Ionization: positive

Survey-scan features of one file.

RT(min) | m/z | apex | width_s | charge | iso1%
14.08 | 263.232 | 4.7e1 | 4 | - | -
14.08 | 355.273 | 3.1e1 | 5 | - | -
14.09 | 839.421 | 3.6e1 | 6 | - | -
14.09 | 352.302 | 1.4e1 | 7 | - | -
14.10 | 156.992 | 1.6e1 | 5 | - | -
14.11 | 100.016 | 2.1e1 | 14 | - | -
14.11 | 478.406 | 9.1e0 | 5 | - | -
14.12 | 452.374 | 1.4e1 | 3 | - | -
14.13 | 839.435 | 3.1e1 | 18 | - | -
14.13 | 223.987 | 2.5e1 | 5 | - | -
14.13 | 873.362 | 9.1e0 | 3 | - | -
14.15 | 897.337 | 1.5e1 | 5 | - | -
14.15 | 620.564 | 9.1e0 | 5 | - | -
14.16 | 117.966 | 1.8e1 | 3 | - | -
14.16 | 114.017 | 1.1e1 | 4 | - | -
14.16 | 144.985 | 1.3e1 | 6 | - | -
14.17 | 100.964 | 8.1e0 | 4 | - | -
14.18 | 606.546 | 1.2e1 | 5 | - | -
14.19 | 594.571 | 1.3e1 | 7 | - | -
14.20 | 245.873 | 2.1e1 | 3 | - | -
14.21 | 115.969 | 3.0e1 | 25 | - | -
14.21 | 125.977 | 1.4e1 | 7 | - | -
14.22 | 143.960 | 6.1e1 | 8 | - | -
14.22 | 549.388 | 5.9e1 | 3 | - | -
14.22 | 734.384 | 4.7e1 | 3 | - | -
14.22 | 497.290 | 2.9e1 | 6 | - | -
14.22 | 158.971 | 2.2e1 | 5 | - | -
14.22 | 101.081 | 1.6e1 | 4 | - | -
14.22 | 608.578 | 1.2e1 | 6 | - | -
14.22 | 384.171 | 3.6e1 | 3 | - | -
14.22 | 114.021 | 1.4e1 | 9 | - | -
14.22 | 604.532 | 9.1e0 | 5 | - | -
14.23 | 223.983 | 2.1e1 | 4 | - | -
14.23 | 385.176 | 2.1e1 | 5 | - | -
14.23 | 286.896 | 1.6e1 | 6 | - | -
14.23 | 767.312 | 1.1e1 | 4 | - | -
14.23 | 138.987 | 9.1e0 | 2 | - | -
14.23 | 113.967 | 8.9e0 | 3 | - | -
14.24 | 711.417 | 5.7e1 | 5 | 1 | 48
14.24 | 182.963 | 3.7e1 | 18 | - | -
14.24 | 142.995 | 2.3e1 | 13 | - | -
14.24 | 241.883 | 1.8e1 | 5 | - | -
14.24 | 592.549 | 1.2e1 | 6 | - | -
14.25 | 165.991 | 1.8e1 | 3 | - | -
14.27 | 734.411 | 4.1e1 | 5 | - | -
14.27 | 145.958 | 3.3e1 | 15 | - | -
14.27 | 840.414 | 1.8e1 | 4 | - | -
14.27 | 112.524 | 3.9e1 | 9 | - | -
14.27 | 728.446 | 2.0e1 | 5 | - | -
14.27 | 582.546 | 9.1e0 | 5 | - | -
14.27 | 154.967 | 8.1e0 | 3 | - | -
14.28 | 243.878 | 4.3e1 | 3 | - | -
14.29 | 581.367 | 2.8e1 | 3 | - | -
14.29 | 100.017 | 2.0e1 | 35 | - | -
14.29 | 927.188 | 9.1e0 | 7 | - | -
14.29 | 181.121 | 8.1e0 | 5 | - | -
14.30 | 839.427 | 2.8e1 | 4 | - | -
14.30 | 263.230 | 2.8e1 | 5 | - | -
14.30 | 575.356 | 1.6e1 | 6 | - | -
14.30 | 167.105 | 1.5e1 | 4 | - | -
14.30 | 650.372 | 9.0e0 | 3 | - | -
14.30 | 546.461 | 8.1e0 | 8 | - | -
14.31 | 615.369 | 6.1e1 | 4 | - | -
14.31 | 317.200 | 2.3e1 | 5 | - | -
14.31 | 156.992 | 1.2e1 | 4 | - | -
14.31 | 624.585 | 8.1e0 | 5 | - | -
14.32 | 861.420 | 1.2e1 | 6 | - | -
14.32 | 101.511 | 9.7e0 | 9 | - | -
14.33 | 284.901 | 3.0e1 | 4 | - | -
14.35 | 138.980 | 1.6e1 | 4 | - | -
14.35 | 550.496 | 1.5e1 | 7 | - | -
14.35 | 113.969 | 1.3e1 | 6 | - | -
14.35 | 616.536 | 9.1e0 | 4 | - | -
14.36 | 112.521 | 4.6e1 | 19 | - | -
14.36 | 142.989 | 1.9e1 | 8 | - | -
14.36 | 576.505 | 1.3e1 | 3 | - | -
14.36 | 524.478 | 1.3e1 | 5 | - | -
14.36 | 490.421 | 1.1e1 | 6 | - | -
14.36 | 440.392 | 9.1e0 | 4 | - | -
14.38 | 158.967 | 1.6e1 | 4 | - | -
14.38 | 482.442 | 1.2e1 | 6 | - | -
14.38 | 520.459 | 9.5e0 | 5 | - | -
14.38 | 101.014 | 1.3e1 | 13 | - | -
14.38 | 634.595 | 1.0e1 | 4 | - | -
14.39 | 243.881 | 6.5e1 | 23 | - | -
14.39 | 101.515 | 1.4e1 | 8 | - | -
14.39 | 545.342 | 1.0e1 | 3 | - | -
14.40 | 145.961 | 2.5e1 | 8 | - | -
14.40 | 165.988 | 2.0e1 | 4 | - | -
14.40 | 608.559 | 1.8e1 | 5 | - | -
14.40 | 666.658 | 1.2e1 | 6 | - | -
14.40 | 355.259 | 1.1e1 | 4 | - | -
14.40 | 113.971 | 1.0e1 | 5 | - | -
14.41 | 468.419 | 1.4e1 | 6 | - | -
14.41 | 572.484 | 8.6e0 | 4 | - | -
14.42 | 141.983 | 5.2e1 | 4 | - | -
14.42 | 140.997 | 4.9e1 | 25 | - | -
14.42 | 293.867 | 9.1e0 | 4 | - | -
14.42 | 504.416 | 9.1e0 | 4 | - | -
14.42 | 648.612 | 9.1e0 | 5 | - | -
14.43 | 839.417 | 2.5e1 | 4 | - | -
14.43 | 456.433 | 1.0e1 | 4 | - | -
14.43 | 538.486 | 1.8e1 | 2 | - | -
14.43 | 536.488 | 1.2e1 | 9 | - | -
14.43 | 862.434 | 1.1e1 | 4 | - | -
14.44 | 284.903 | 3.1e1 | 5 | - | -
14.44 | 117.963 | 1.4e1 | 13 | - | -
14.45 | 639.089 | 1.8e1 | 3 | - | -
14.45 | 685.048 | 1.0e1 | 5 | - | -
14.46 | 506.223 | 2.6e1 | 5 | - | -
14.46 | 115.969 | 2.5e1 | 29 | - | -
14.46 | 508.452 | 1.0e1 | 5 | - | -
14.46 | 586.497 | 8.1e0 | 6 | - | -
14.47 | 141.987 | 4.2e1 | 3 | - | -
14.47 | 313.246 | 1.1e1 | 5 | - | -
14.47 | 479.427 | 1.0e1 | 5 | - | -
14.48 | 113.020 | 4.1e1 | 27 | - | -
14.48 | 117.966 | 1.5e1 | 3 | - | -
14.48 | 518.441 | 1.4e1 | 4 | - | -
14.48 | 286.898 | 1.1e1 | 7 | - | -
14.48 | 369.165 | 9.1e0 | 4 | - | -
14.49 | 588.509 | 9.1e0 | 6 | - | -
14.50 | 101.076 | 2.9e1 | 9 | - | -
14.50 | 271.093 | 2.0e1 | 5 | - | -
14.50 | 156.989 | 1.3e1 | 12 | - | -
14.51 | 480.421 | 2.0e1 | 3 | - | -
14.51 | 550.505 | 1.5e1 | 5 | - | -
14.53 | 141.000 | 4.6e1 | 6 | - | -
14.53 | 137.968 | 9.1e0 | 9 | - | -
14.54 | 895.342 | 1.5e1 | 9 | - | -
14.54 | 604.548 | 1.4e1 | 4 | - | -
14.54 | 520.458 | 1.2e1 | 6 | - | -
14.54 | 522.473 | 1.5e1 | 5 | - | -
14.54 | 271.586 | 1.1e1 | 4 | - | -
14.54 | 138.989 | 8.8e0 | 6 | - | -
14.55 | 245.877 | 2.4e1 | 13 | - | -
14.55 | 270.591 | 1.9e1 | 5 | - | -
14.55 | 467.243 | 1.9e1 | 4 | - | -
14.55 | 449.240 | 1.5e1 | 6 | - | -
14.55 | 658.586 | 1.2e1 | 4 | - | -
14.56 | 492.432 | 2.1e1 | 7 | - | -
14.56 | 508.451 | 2.0e1 | 4 | - | -
14.56 | 313.892 | 1.2e1 | 6 | - | -
14.56 | 595.554 | 9.1e0 | 5 | - | -
14.57 | 186.979 | 4.0e1 | 16 | - | -
14.57 | 552.505 | 1.8e1 | 4 | - | -
14.57 | 540.505 | 1.7e1 | 5 | - | -
14.57 | 580.538 | 1.5e1 | 6 | - | -
14.58 | 506.223 | 4.2e1 | 7 | - | -
14.58 | 271.088 | 3.5e1 | 8 | - | -
14.58 | 607.132 | 1.2e1 | 4 | - | -
14.58 | 532.455 | 1.2e1 | 3 | - | -
14.59 | 541.155 | 4.1e1 | 4 | - | -
14.59 | 284.902 | 2.4e1 | 6 | - | -
14.59 | 618.554 | 1.5e1 | 4 | - | -
14.59 | 100.960 | 9.8e0 | 4 | - | -
14.60 | 448.232 | 6.5e1 | 11 | - | -
14.60 | 564.496 | 1.5e1 | 4 | - | -
14.60 | 632.558 | 1.5e1 | 8 | - | -
14.60 | 560.487 | 1.4e1 | 5 | - | -
14.60 | 634.593 | 1.3e1 | 8 | - | -
14.63 | 256.258 | 5.2e1 | 4 | - | -
14.63 | 606.560 | 1.9e1 | 5 | - | -
14.63 | 506.442 | 1.8e1 | 7 | - | -
14.63 | 646.596 | 1.7e1 | 7 | - | -
14.63 | 650.602 | 1.2e1 | 3 | - | -
14.63 | 633.574 | 1.2e1 | 3 | - | -
14.64 | 433.208 | 1.5e1 | 9 | - | -
14.64 | 110.019 | 1.2e1 | 8 | - | -
14.64 | 113.971 | 1.1e1 | 5 | - | -
14.65 | 141.000 | 4.3e1 | 6 | - | -
14.65 | 223.989 | 2.2e1 | 5 | - | -
14.65 | 290.603 | 2.1e1 | 9 | - | -
14.65 | 527.205 | 1.7e1 | 6 | - | -
14.65 | 498.471 | 1.5e1 | 5 | - | -
14.65 | 101.511 | 1.4e1 | 8 | - | -
14.65 | 603.520 | 1.2e1 | 4 | - | -
14.65 | 965.440 | 1.2e1 | 3 | - | -
14.65 | 436.345 | 1.0e1 | 5 | - | -
14.65 | 637.255 | 4.2e1 | 3 | - | -
14.65 | 223.984 | 2.5e1 | 7 | - | -
14.65 | 549.453 | 1.5e1 | 4 | - | -
14.65 | 640.623 | 1.4e1 | 4 | - | -
14.66 | 568.532 | 1.6e1 | 4 | - | -
14.66 | 520.458 | 1.6e1 | 6 | - | -
14.66 | 704.647 | 8.4e0 | 5 | - | -
14.67 | 529.350 | 4.3e1 | 6 | - | -
14.67 | 538.499 | 2.0e1 | 3 | - | -
14.67 | 648.603 | 1.7e1 | 7 | - | -
14.67 | 637.600 | 1.2e1 | 4 | - | -
14.67 | 987.425 | 1.1e1 | 6 | - | -
14.68 | 101.078 | 2.2e1 | 7 | - | -
14.68 | 618.546 | 1.8e1 | 5 | - | -
14.68 | 550.505 | 1.8e1 | 4 | - | -
14.68 | 530.347 | 1.7e1 | 5 | - | -
14.68 | 644.565 | 1.6e1 | 4 | - | -
14.68 | 662.607 | 1.1e1 | 5 | - | -
14.69 | 732.366 | 2.7e1 | 5 | - | -
14.69 | 144.987 | 1.7e1 | 8 | - | -
14.69 | 509.473 | 1.6e1 | 3 | - | -
14.70 | 483.247 | 2.5e1 | 6 | - | -
14.70 | 607.132 | 1.2e1 | 6 | - | -
14.71 | 540.159 | 3.3e1 | 10 | - | -
14.71 | 485.258 | 1.8e1 | 4 | - | -
14.71 | 602.497 | 1.0e1 | 5 | - | -
14.71 | 182.961 | 3.6e1 | 7 | - | -
14.71 | 413.260 | 1.8e1 | 5 | - | -
14.71 | 101.012 | 1.0e1 | 3 | - | -
14.72 | 270.090 | 5.8e1 | 20 | - | -
14.72 | 592.538 | 2.3e1 | 4 | - | -
14.72 | 510.473 | 2.1e1 | 8 | - | -
14.74 | 534.468 | 2.0e1 | 11 | - | -
14.74 | 624.600 | 1.8e1 | 3 | - | -
14.74 | 572.482 | 1.8e1 | 3 | - | -
14.74 | 101.969 | 1.0e1 | 4 | - | -
14.74 | 117.960 | 8.1e0 | 4 | - | -
14.75 | 506.449 | 2.3e1 | 4 | - | -
14.75 | 639.065 | 2.0e1 | 4 | - | -
14.75 | 537.165 | 1.8e1 | 2 | - | -
14.75 | 114.019 | 1.6e1 | 6 | - | -
14.75 | 536.159 | 1.2e1 | 9 | - | -
14.75 | 146.987 | 1.1e1 | 6 | - | -
14.76 | 526.488 | 1.9e1 | 6 | - | -
14.76 | 312.250 | 1.7e1 | 5 | - | -
14.76 | 616.549 | 1.4e1 | 4 | - | -
14.76 | 243.875 | 5.7e1 | 5 | - | -
14.76 | 731.378 | 2.9e1 | 3 | - | -
14.76 | 519.429 | 1.3e1 | 5 | - | -
14.76 | 521.462 | 1.3e1 | 4 | - | -
14.76 | 735.416 | 8.1e0 | 4 | - | -
14.77 | 449.240 | 3.3e1 | 12 | - | -
14.77 | 637.593 | 1.2e1 | 4 | - | -
14.77 | 567.520 | 1.1e1 | 5 | - | -
14.78 | 606.569 | 1.8e1 | 3 | - | -
14.78 | 138.986 | 1.6e1 | 7 | - | -
14.78 | 817.429 | 8.1e0 | 3 | - | -
14.79 | 302.966 | 3.7e1 | 6 | - | -
14.79 | 510.474 | 2.7e1 | 3 | - | -
14.79 | 470.443 | 1.5e1 | 5 | - | -
14.79 | 291.599 | 1.4e1 | 6 | - | -
14.79 | 270.593 | 1.3e1 | 5 | - | -
14.80 | 165.988 | 1.7e1 | 5 | - | -
14.80 | 144.985 | 1.5e1 | 6 | - | -
14.80 | 291.603 | 1.5e1 | 12 | - | -
14.80 | 149.027 | 1.0e1 | 5 | - | -
14.80 | 315.271 | 9.1e0 | 9 | - | -
14.81 | 590.531 | 2.7e1 | 5 | - | -
14.82 | 145.958 | 3.3e1 | 28 | - | -
14.82 | 538.492 | 2.7e1 | 6 | - | -
14.82 | 158.967 | 1.3e1 | 5 | - | -
14.82 | 533.452 | 1.2e1 | 4 | - | -
14.82 | 687.088 | 1.3e1 | 5 | - | -
14.82 | 628.530 | 1.2e1 | 3 | - | -
14.82 | 101.515 | 1.2e1 | 3 | - | -
14.82 | 715.171 | 1.2e1 | 3 | - | -
14.82 | 707.062 | 8.1e0 | 3 | - | -
14.83 | 141.985 | 5.6e1 | 17 | - | -
14.83 | 594.556 | 2.9e1 | 5 | - | -
14.83 | 271.085 | 2.3e1 | 4 | - | -
14.83 | 520.452 | 2.3e1 | 7 | - | -
14.83 | 552.514 | 2.2e1 | 4 | - | -
14.83 | 546.466 | 2.0e1 | 7 | - | -
14.83 | 582.549 | 1.8e1 | 8 | - | -
14.83 | 591.530 | 1.3e1 | 5 | - | -
14.83 | 454.403 | 1.0e1 | 6 | - | -
14.84 | 686.084 | 9.1e0 | 4 | - | -
14.85 | 314.261 | 4.0e1 | 5 | - | -
14.85 | 564.523 | 2.6e1 | 7 | - | -
14.85 | 549.475 | 1.7e1 | 3 | - | -
14.86 | 564.503 | 2.3e1 | 6 | - | -
14.86 | 636.607 | 2.2e1 | 5 | - | -
14.86 | 113.971 | 1.3e1 | 6 | - | -
14.86 | 623.576 | 1.2e1 | 3 | - | -
14.86 | 178.992 | 1.1e1 | 8 | - | -
14.86 | 167.990 | 9.1e0 | 6 | - | -
14.86 | 677.612 | 8.1e0 | 3 | - | -
14.87 | 282.274 | 4.3e1 | 2 | - | -
14.87 | 508.251 | 4.1e1 | 5 | - | -
14.87 | 536.490 | 2.9e1 | 5 | - | -
14.87 | 482.448 | 2.3e1 | 8 | - | -
14.87 | 223.990 | 2.2e1 | 4 | - | -
14.87 | 989.461 | 1.2e1 | 6 | - | -
14.87 | 584.185 | 9.1e0 | 6 | - | -
14.87 | 578.146 | 1.9e1 | 5 | - | -
14.87 | 656.574 | 1.1e1 | 3 | - | -
14.88 | 580.548 | 3.2e1 | 6 | - | -
14.88 | 540.170 | 2.9e1 | 3 | - | -
14.88 | 534.475 | 2.8e1 | 9 | - | -
14.88 | 494.444 | 2.7e1 | 8 | - | -
14.88 | 767.397 | 1.7e1 | 6 | - | -
14.88 | 607.569 | 1.5e1 | 6 | - | -
14.88 | 690.626 | 1.4e1 | 4 | - | -
14.89 | 524.478 | 3.3e1 | 4 | - | -
14.89 | 100.015 | 2.4e1 | 12 | - | -
14.89 | 506.225 | 2.1e1 | 5 | - | -
14.89 | 256.911 | 2.0e1 | 4 | - | -
14.89 | 529.209 | 1.7e1 | 6 | - | -
14.90 | 467.245 | 4.3e1 | 7 | - | -
14.90 | 528.490 | 1.3e1 | 5 | - | -
14.90 | 456.436 | 1.2e1 | 5 | - | -
14.90 | 670.569 | 1.2e1 | 4 | - | -
14.91 | 602.513 | 2.1e1 | 5 | - | -
14.91 | 637.579 | 1.3e1 | 4 | - | -
14.91 | 611.569 | 1.1e1 | 3 | - | -
14.91 | 102.092 | 1.0e1 | 6 | - | -
14.91 | 689.076 | 9.1e0 | 3 | - | -
14.92 | 245.877 | 3.7e1 | 15 | - | -
14.92 | 302.970 | 3.6e1 | 4 | - | -
14.92 | 485.258 | 3.5e1 | 9 | - | -
14.92 | 578.526 | 2.9e1 | 6 | - | -
14.92 | 568.533 | 2.4e1 | 4 | - | -
14.92 | 596.575 | 2.3e1 | 4 | - | -
14.92 | 512.495 | 2.1e1 | 4 | - | -
14.92 | 549.492 | 1.9e1 | 5 | - | -
14.92 | 523.470 | 1.3e1 | 5 | - | -
14.92 | 315.256 | 1.1e1 | 6 | - | -
14.93 | 543.173 | 3.8e1 | 4 | - | -
14.93 | 448.229 | 3.1e1 | 6 | - | -
14.93 | 590.517 | 2.6e1 | 4 | - | -
14.93 | 554.537 | 2.3e1 | 4 | - | -
14.93 | 715.135 | 1.4e1 | 4 | - | -
14.93 | 688.082 | 1.0e1 | 4 | - | -
14.94 | 548.479 | 3.3e1 | 5 | - | -
14.94 | 620.564 | 3.0e1 | 17 | - | -
14.94 | 144.987 | 2.9e1 | 6 | - | -
14.94 | 630.560 | 2.5e1 | 3 | 1 | 56
14.94 | 117.964 | 1.7e1 | 5 | - | -
14.94 | 229.128 | 9.1e0 | 4 | - | -
14.95 | 526.488 | 2.4e1 | 5 | - | -
14.95 | 598.408 | 2.1e1 | 3 | - | -
14.95 | 614.517 | 1.3e1 | 9 | - | -
14.95 | 600.358 | 1.1e1 | 6 | - | -
14.95 | 102.133 | 1.0e1 | 6 | - | -
14.96 | 270.086 | 2.3e1 | 3 | - | -
14.96 | 670.567 | 1.5e1 | 5 | - | -
14.96 | 528.501 | 1.1e1 | 4 | - | -
14.97 | 506.232 | 2.6e1 | 5 | - | -
14.97 | 588.525 | 2.1e1 | 5 | - | -
14.97 | 286.899 | 2.0e1 | 11 | - | -
14.97 | 509.456 | 1.8e1 | 4 | - | -
14.98 | 562.494 | 3.4e1 | 10 | - | -
14.98 | 561.478 | 1.8e1 | 11 | - | -
14.98 | 137.970 | 1.2e1 | 6 | - | -
14.98 | 524.490 | 3.5e1 | 6 | - | -
14.98 | 339.156 | 2.2e1 | 4 | - | -
14.98 | 147.942 | 9.1e0 | 7 | - | -
14.99 | 245.872 | 4.1e1 | 8 | - | -
14.99 | 622.572 | 3.2e1 | 9 | - | -
14.99 | 594.545 | 3.0e1 | 6 | - | -
14.99 | 646.584 | 2.8e1 | 9 | - | -
14.99 | 574.482 | 2.5e1 | 3 | - | -
14.99 | 470.449 | 2.1e1 | 5 | - | -
14.99 | 595.548 | 1.9e1 | 10 | - | -
14.99 | 829.463 | 1.5e1 | 4 | - | -
14.99 | 684.099 | 1.3e1 | 6 | - | -
15.00 | 494.440 | 2.8e1 | 4 | - | -
15.00 | 692.644 | 1.2e1 | 4 | - | -
15.01 | 550.499 | 4.1e1 | 8 | - | -
15.01 | 592.533 | 3.8e1 | 4 | - | -
15.01 | 223.986 | 3.3e1 | 8 | - | -
15.01 | 485.271 | 3.0e1 | 4 | - | -
15.01 | 690.625 | 2.2e1 | 3 | - | -
15.01 | 146.982 | 1.4e1 | 4 | - | -
15.01 | 271.089 | 1.3e1 | 4 | - | -
15.01 | 700.634 | 1.1e1 | 8 | - | -
15.01 | 839.443 | 1.1e1 | 4 | - | -
15.01 | 440.402 | 9.1e0 | 5 | - | -
15.01 | 125.978 | 9.1e0 | 5 | - | -
15.02 | 543.172 | 4.4e1 | 19 | - | -
15.02 | 117.965 | 3.1e1 | 8 | - | -
15.02 | 554.383 | 2.7e1 | 6 | - | -
15.02 | 513.490 | 1.1e1 | 3 | - | -
15.03 | 165.991 | 3.8e1 | 8 | - | -
15.03 | 598.412 | 3.8e1 | 6 | - | -
15.03 | 566.530 | 3.5e1 | 4 | - | -
15.03 | 603.366 | 2.6e1 | 6 | - | -
15.03 | 588.498 | 2.4e1 | 5 | - | -
15.03 | 575.482 | 2.3e1 | 4 | - | -
15.03 | 591.522 | 1.9e1 | 6 | - | -
15.03 | 156.992 | 1.8e1 | 11 | - | -
15.03 | 113.520 | 1.4e1 | 4 | - | -
15.03 | 500.492 | 1.3e1 | 5 | - | -
15.03 | 718.661 | 1.1e1 | 4 | - | -
15.03 | 124.968 | 9.1e0 | 3 | - | -
15.04 | 636.600 | 2.9e1 | 4 | - | -
15.04 | 534.464 | 2.8e1 | 7 | 1 | 54
15.04 | 676.619 | 2.7e1 | 3 | - | -
15.04 | 304.961 | 2.1e1 | 6 | - | -
15.04 | 498.481 | 2.1e1 | 3 | - | -
15.04 | 101.014 | 3.6e1 | 10 | - | -
15.04 | 142.994 | 3.4e1 | 17 | - | -
15.04 | 568.552 | 2.5e1 | 4 | - | -
15.04 | 110.020 | 2.4e1 | 6 | - | -
15.04 | 665.622 | 1.6e1 | 5 | - | -
15.05 | 576.500 | 4.2e1 | 3 | - | -
15.05 | 510.467 | 3.7e1 | 8 | - | -
15.05 | 484.456 | 2.2e1 | 5 | - | -
15.05 | 453.774 | 2.0e1 | 5 | - | -
15.05 | 241.882 | 1.6e1 | 7 | - | -
15.05 | 715.135 | 1.6e1 | 5 | - | -
